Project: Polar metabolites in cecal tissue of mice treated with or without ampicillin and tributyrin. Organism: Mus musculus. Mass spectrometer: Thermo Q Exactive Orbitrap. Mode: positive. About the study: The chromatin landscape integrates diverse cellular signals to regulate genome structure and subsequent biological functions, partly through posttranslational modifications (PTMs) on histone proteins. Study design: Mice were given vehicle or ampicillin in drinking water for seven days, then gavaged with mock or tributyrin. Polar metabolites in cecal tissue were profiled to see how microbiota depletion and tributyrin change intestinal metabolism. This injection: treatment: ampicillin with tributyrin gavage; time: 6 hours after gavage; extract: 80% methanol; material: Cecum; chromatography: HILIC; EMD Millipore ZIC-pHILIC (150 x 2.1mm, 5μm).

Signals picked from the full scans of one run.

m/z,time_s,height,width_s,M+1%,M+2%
104.107,617,4.9e5,30,-,-
455.181,617,4.1e5,17,18,-
570.234,617,1.6e5,28,26,-
256.165,619,7.4e4,25,-,-
537.241,619,9.2e4,17,-,-
276.144,621,8.6e5,28,-,-
172.133,621,3.6e5,102,-,-
266.075,621,3.4e5,19,-,-
282.049,621,2.9e5,19,-,-
129.102,621,2.2e5,19,-,-
223.108,621,1.7e5,17,-,-
125.071,621,1.2e5,89,-,-
240.142,621,1.2e5,64,-,-
125.107,621,1.1e5,23,-,-
315.158,621,9.7e4,23,-,-
122.081,621,9.7e4,57,-,-
113.047,621,9.2e4,15,-,-
156.102,621,7.7e4,32,-,-
130.142,621,7.2e4,34,-,-
511.292,621,1.1e5,21,-,-
204.134,623,4.5e5,23,-,-
201.087,623,2.3e5,19,-,-
74.060,623,1.7e5,68,-,-
307.122,623,1.4e5,15,-,-
112.087,623,1.4e5,96,-,-
238.107,623,1.0e5,21,-,-
172.097,623,9.1e4,53,-,-
464.207,623,5.9e5,38,22,3
467.251,623,2.1e5,51,-,-
505.243,623,1.4e5,30,-,-
682.225,623,7.3e4,21,34,-
56.050,625,7.8e5,8,-,-
61.011,625,4.8e5,8,-,-
154.098,625,1.1e5,19,-,-
272.124,625,8.0e4,30,-,-
179.131,625,7.4e4,15,-,-
475.145,625,9.9e4,23,21,8
200.103,626,1.4e5,19,-,-
277.147,626,1.3e5,32,-,-
158.165,626,1.1e5,47,-,-
151.035,626,7.8e4,6,-,-
150.117,626,7.2e4,15,-,-
215.094,626,7.0e4,19,-,-
509.093,627,2.9e5,23,21,15
493.119,627,2.4e5,23,22,8
451.230,627,1.9e5,23,23,-
219.134,628,2.9e5,17,-,-
214.099,628,1.4e5,66,-,-
316.137,628,1.1e5,36,-,-
147.076,628,9.0e4,11,-,-
130.065,628,8.9e4,17,-,-
231.170,628,8.9e4,19,-,-
304.115,628,8.2e4,15,-,-
105.067,628,7.1e4,17,-,-
152.070,630,6.8e5,21,-,-
127.015,630,5.6e5,17,-,-
72.975,630,4.6e5,11,-,-
126.055,630,2.3e5,55,-,-
371.148,630,2.3e5,17,-,-
98.984,630,2.2e5,19,-,-
405.142,630,2.0e5,15,-,-
426.187,630,1.4e5,17,-,-
151.096,630,1.2e5,65,-,-
361.146,630,1.0e5,19,-,-
89.079,630,8.7e4,47,-,-
312.111,630,8.1e4,23,-,-
115.050,630,6.8e4,21,-,-
503.119,631,8.0e4,17,22,-
61.011,632,8.2e5,13,-,-
158.068,632,4.9e5,17,-,-
280.139,632,4.3e5,30,-,-
417.245,632,4.2e5,17,18,-
350.103,632,4.0e5,15,-,-
223.034,632,3.9e5,17,-,-
151.055,632,3.7e5,21,-,-
153.057,632,3.4e5,15,-,-
135.044,632,3.1e5,19,-,-
87.026,632,3.0e5,15,-,-
166.107,632,2.1e5,19,-,-
239.008,632,1.9e5,13,-,-
230.186,632,1.6e5,11,-,-
356.146,632,1.5e5,13,-,-
202.055,632,1.5e5,21,-,-
134.031,632,1.5e5,15,-,-
348.170,632,1.3e5,13,-,-
246.145,632,1.3e5,34,-,-
60.057,632,1.1e5,11,-,-
157.071,632,9.6e4,15,-,-
190.120,632,9.3e4,11,-,-
118.065,632,9.0e4,11,-,-
155.075,632,8.7e4,13,-,-
231.098,632,8.4e4,8,-,-
155.069,634,5.7e5,17,-,-
72.976,634,5.2e5,9,-,-
190.012,634,3.3e5,17,-,-
260.053,634,3.3e5,63,-,-
174.039,634,2.6e5,15,-,-
159.092,634,2.3e5,17,-,-
367.096,634,1.9e5,19,-,-
146.060,634,1.9e5,15,-,-
206.094,634,1.7e5,15,-,-
409.187,634,1.7e5,15,-,-
124.087,634,1.5e5,91,-,-
191.085,634,1.4e5,21,-,-
107.065,634,1.3e5,15,-,-
416.185,634,1.2e5,17,-,-
85.028,634,1.1e5,13,-,-
105.052,634,1.1e5,15,-,-
388.190,634,8.7e4,17,-,-
153.074,634,8.0e4,15,-,-
297.084,634,6.9e4,9,-,-
150.119,634,6.9e4,11,-,-
243.053,636,2.5e5,17,-,-
132.081,636,1.4e5,19,-,-
227.079,636,1.1e5,15,-,-
171.149,636,1.0e5,49,-,-
295.104,636,8.2e4,15,-,-
147.076,636,7.9e4,17,-,-
594.259,636,9.6e4,17,28,-
194.118,638,4.5e5,40,-,-
230.102,638,1.1e5,23,-,-
217.118,638,9.6e4,51,-,-
649.298,638,1.4e5,15,37,9
224.113,640,7.6e5,17,9,-
374.108,640,1.2e5,23,-,-
196.097,640,9.9e4,21,-,-
130.602,640,9.7e4,19,-,-
203.102,640,8.8e4,21,-,-
467.190,640,5.5e5,19,23,4
153.041,642,4.3e5,15,-,-
265.143,642,2.3e5,21,-,-
244.111,642,2.3e5,13,-,-
322.187,642,1.7e5,15,-,-
103.086,642,1.4e5,68,-,-
260.197,642,1.1e5,19,-,-
246.095,642,1.0e5,17,-,-
413.123,642,9.9e4,15,-,-
273.048,642,9.3e4,10,-,-
213.094,642,8.6e4,40,-,-
141.139,642,7.2e4,15,-,-
138.066,642,6.8e4,21,-,-
262.069,642,6.8e4,11,-,-
483.163,642,4.9e5,19,23,8
678.277,642,3.4e5,17,33,9
462.234,642,2.3e5,21,23,4
486.234,642,7.0e4,19,31,-
100.075,643,5.5e5,23,-,-
148.060,643,4.3e5,19,-,-
205.082,643,2.8e5,12,-,-
176.128,643,2.6e5,19,-,-
219.097,643,2.2e5,19,-,-
95.060,643,2.1e5,32,-,-
143.082,643,1.5e5,29,-,-
188.103,643,1.4e5,21,-,-
315.158,643,9.6e4,15,-,-
138.102,643,9.2e4,15,-,-
106.050,643,9.0e4,13,-,-
325.160,643,8.1e4,21,-,-
132.065,643,7.9e4,17,-,-
224.092,643,7.4e4,17,-,-
89.071,643,6.8e4,19,-,-
631.124,644,5.6e5,13,25,5
479.090,644,1.5e5,13,15,-
84.081,645,7.5e5,17,-,-
154.134,645,6.7e5,17,11,-
74.024,645,2.4e5,30,-,-
106.086,645,1.7e5,91,-,-
174.076,645,1.6e5,23,-,-
199.121,645,1.2e5,17,-,-
175.023,645,9.7e4,17,-,-
155.107,645,9.6e4,68,-,-
144.149,645,9.4e4,27,-,-
89.079,645,9.1e4,21,-,-
338.341,645,8.7e4,19,-,-
175.108,645,8.0e4,15,-,-
123.068,645,7.6e4,10,-,-
167.037,645,7.1e4,15,-,-
190.996,645,7.0e4,15,-,-
655.334,646,2.4e5,17,38,9
584.256,646,8.6e4,17,30,-
468.219,646,7.9e4,19,21,-
168.065,647,5.0e5,19,-,-
242.102,649,3.2e5,17,-,-
220.106,649,2.9e5,15,-,-
303.071,649,2.1e5,19,-,-
237.112,649,1.5e5,13,-,-
341.174,649,1.3e5,13,-,-
149.074,649,1.1e5,10,-,-
132.077,649,8.0e4,8,-,-
142.086,649,7.5e4,13,-,-
256.165,649,6.9e4,23,-,-
213.123,651,7.1e5,49,-,-
160.108,651,4.3e5,12,-,-
265.154,651,4.2e5,12,12,-
79.021,651,2.8e5,102,-,-
277.085,651,2.5e5,15,-,-
208.064,651,2.3e5,13,-,-
215.139,651,2.1e5,19,-,-
236.079,651,2.0e5,17,-,-
221.092,651,1.5e5,15,-,-
180.087,651,1.5e5,23,-,-
252.048,651,1.2e5,25,-,-
164.037,651,1.1e5,13,-,-
192.123,651,9.9e4,15,-,-
172.108,651,9.4e4,12,-,-
117.102,651,8.9e4,81,-,-
146.027,651,8.2e4,12,-,-
233.113,651,7.6e4,17,-,-
280.104,651,7.4e4,15,-,-
127.039,651,7.2e4,13,-,-
473.218,652,2.0e5,23,22,-
215.103,653,2.5e5,23,-,-
240.109,653,2.1e5,13,-,-
175.058,653,1.8e5,10,-,-
170.117,653,1.1e5,63,-,-
198.076,653,9.5e4,19,-,-
334.663,653,9.1e4,10,-,-
262.091,653,7.1e4,12,-,-
451.122,653,1.0e5,19,17,7
145.097,655,1.8e5,17,-,-
231.097,655,1.6e5,12,-,-
245.161,655,1.5e5,10,-,-
184.108,655,9.2e4,6,-,-
188.092,655,7.5e4,15,-,-
129.066,655,7.3e4,19,-,-
519.114,655,2.6e5,23,27,5
668.319,655,8.4e4,19,34,8
271.140,657,5.0e5,11,-,-
312.111,657,4.6e5,15,-,-
276.126,657,2.7e5,15,-,-
94.065,657,2.4e5,8,-,-
196.060,657,2.3e5,12,-,-
330.060,657,1.9e5,8,-,-
231.170,657,1.6e5,8,-,-
158.081,657,1.2e5,15,-,-
281.150,657,1.2e5,12,-,-
526.207,657,1.3e5,19,24,-
101.107,659,7.6e5,10,-,-
327.158,659,7.3e5,27,-,-
121.081,659,4.6e5,8,-,-
75.075,659,4.5e5,29,-,-
77.091,659,3.9e5,11,-,-
159.113,659,3.8e5,10,-,-
176.092,659,3.7e5,10,-,-
288.203,659,2.1e5,6,-,-
337.160,659,1.7e5,10,-,-
104.140,661,6.8e5,10,-,-
231.134,661,5.9e5,8,-,-
228.098,661,2.0e5,10,-,-
221.186,670,5.9e5,10,-,-
104.134,670,5.5e5,10,-,-
77.091,670,5.2e5,6,-,-
104.135,670,4.1e5,8,-,-
231.134,672,5.1e5,8,-,-
101.107,674,4.9e5,15,-,-
122.071,674,3.9e5,8,-,-
231.170,674,3.6e5,11,-,-
121.081,676,3.6e5,10,-,-
61.078,676,1.5e5,6,-,-
87.092,678,6.9e5,8,-,-
71.068,678,4.3e5,10,-,-
131.118,678,2.4e5,12,-,-
120.091,678,2.0e5,8,-,-
217.155,678,1.9e5,12,-,-
205.118,678,1.5e5,12,-,-
589.173,678,2.2e5,11,24,-
517.170,678,1.0e5,15,20,-
605.147,678,1.0e5,13,27,-
167.093,680,6.8e5,42,-,-
228.098,680,5.5e5,13,-,-
119.016,680,3.5e5,12,-,-
271.140,680,2.5e5,8,-,-
128.071,680,2.1e5,21,-,-
190.144,680,2.1e5,12,-,-
275.103,680,1.1e5,17,-,-
182.081,680,8.7e4,10,-,-
591.191,680,7.0e4,19,25,-
293.063,682,7.0e5,15,-,-
306.081,682,6.6e5,19,-,-
192.074,682,5.8e5,13,-,-
175.108,682,4.9e5,13,-,-
213.123,682,4.1e5,21,-,-
244.079,682,3.5e5,21,-,-
128.118,682,3.4e5,13,-,-
226.155,682,3.4e5,12,-,-
99.092,682,2.6e5,10,-,-
188.103,682,2.5e5,13,-,-
260.053,682,2.1e5,19,-,-
188.092,682,2.1e5,12,-,-
163.133,682,2.0e5,15,-,-
173.140,682,1.9e5,10,-,-
305.084,682,1.7e5,10,-,-
116.107,682,1.7e5,13,-,-
294.155,682,1.6e5,10,-,-
117.102,682,1.4e5,12,-,-
223.071,682,1.4e5,10,-,-
124.039,682,1.3e5,17,-,-
328.186,682,1.3e5,12,-,-
89.071,682,1.0e5,8,-,-
115.123,682,9.6e4,13,-,-
136.043,682,9.2e4,8,-,-
129.066,682,8.5e4,15,-,-
150.076,682,8.3e4,10,-,-
302.207,682,7.7e4,8,-,-
111.092,682,6.8e4,10,-,-
488.178,682,2.4e5,15,19,3
538.205,682,1.2e5,15,21,-
810.428,682,8.0e4,19,43,-
476.229,682,7.9e4,13,23,-
124.087,684,7.4e5,15,-,-
150.058,684,5.7e5,38,-,-
134.117,684,5.3e5,12,-,-
327.116,684,4.6e5,13,-,-
164.092,684,4.2e5,12,-,-
378.133,684,4.2e5,12,-,-
88.087,684,3.9e5,12,-,-
88.112,684,3.7e5,13,-,-
305.134,684,3.4e5,13,-,-
243.095,684,2.7e5,13,-,-
208.048,684,2.2e5,12,-,-
343.090,684,2.0e5,12,-,-
171.090,684,1.7e5,13,-,-
111.055,684,1.4e5,13,-,-
259.069,684,1.2e5,13,-,-
334.093,684,1.1e5,12,-,-
189.102,684,9.8e4,10,-,-
261.121,684,9.6e4,12,-,-
110.071,684,9.5e4,13,-,-
89.079,684,9.3e4,13,-,-
244.191,684,8.8e4,15,-,-
246.108,684,8.7e4,12,-,-
272.134,684,8.1e4,10,-,-
158.117,684,8.1e4,10,-,-
105.068,684,7.5e4,8,-,-
127.039,684,7.3e4,10,-,-
193.094,684,7.1e4,8,-,-
194.085,686,5.9e5,21,-,-
241.079,686,5.3e5,15,-,-
204.087,686,4.7e5,17,-,-
114.091,686,3.9e5,42,-,-
130.086,686,3.0e5,100,-,-
276.196,686,3.0e5,17,-,-
257.053,686,2.8e5,15,-,-
194.117,686,2.8e5,31,-,-
73.076,686,2.4e5,17,-,-
85.076,686,2.2e5,13,-,-
256.176,686,1.9e5,10,-,-
242.115,686,1.9e5,12,-,-
176.128,686,1.8e5,12,-,-
205.082,686,1.7e5,10,-,-
168.065,686,1.5e5,8,-,-
202.071,686,1.5e5,12,-,-
156.065,686,1.4e5,17,-,-
222.097,686,1.4e5,21,-,-
125.071,686,1.4e5,97,-,-
186.076,686,1.2e5,12,-,-
126.055,686,1.2e5,17,-,-
150.113,686,1.2e5,13,-,-
214.099,686,9.6e4,12,-,-
158.081,686,9.4e4,10,-,-
321.058,686,9.3e4,10,-,-
139.119,686,9.3e4,15,-,-
180.123,686,8.6e4,10,-,-
176.092,686,8.2e4,8,-,-
200.103,686,8.1e4,10,-,-
207.159,686,8.1e4,8,-,-
440.220,686,1.1e5,13,48,-
531.293,686,7.4e4,17,58,-
440.170,686,7.1e4,15,17,-
130.050,687,8.4e5,8,-,-
100.075,687,6.1e5,21,-,-
61.040,687,3.2e5,58,-,-
170.129,687,1.9e5,13,-,-
294.100,687,1.8e5,15,-,-
230.113,687,1.6e5,13,-,-
184.060,687,1.5e5,8,-,-
191.164,687,1.4e5,15,-,-
140.082,687,1.2e5,15,-,-
178.061,687,1.2e5,10,-,-
115.086,687,1.1e5,13,-,-
201.087,687,1.0e5,12,-,-
188.128,687,1.0e5,13,-,-
145.049,687,1.0e5,10,-,-
101.071,687,9.2e4,10,-,-
132.065,687,8.1e4,10,-,-
365.105,687,8.1e4,8,-,-
191.111,687,8.0e4,15,-,-
121.076,689,3.6e5,12,-,-
212.139,689,2.8e5,15,-,-
137.071,689,2.6e5,6,-,-
234.097,689,2.2e5,17,-,-
208.083,689,1.1e5,12,-,-
253.122,689,1.0e5,15,-,-
233.113,689,1.0e5,13,-,-
315.158,689,9.2e4,12,-,-
233.063,689,8.3e4,8,-,-
55.054,689,7.6e4,13,-,-
304.176,689,7.0e4,8,-,-
100.050,689,6.9e4,12,-,-
475.132,690,5.6e5,17,22,8
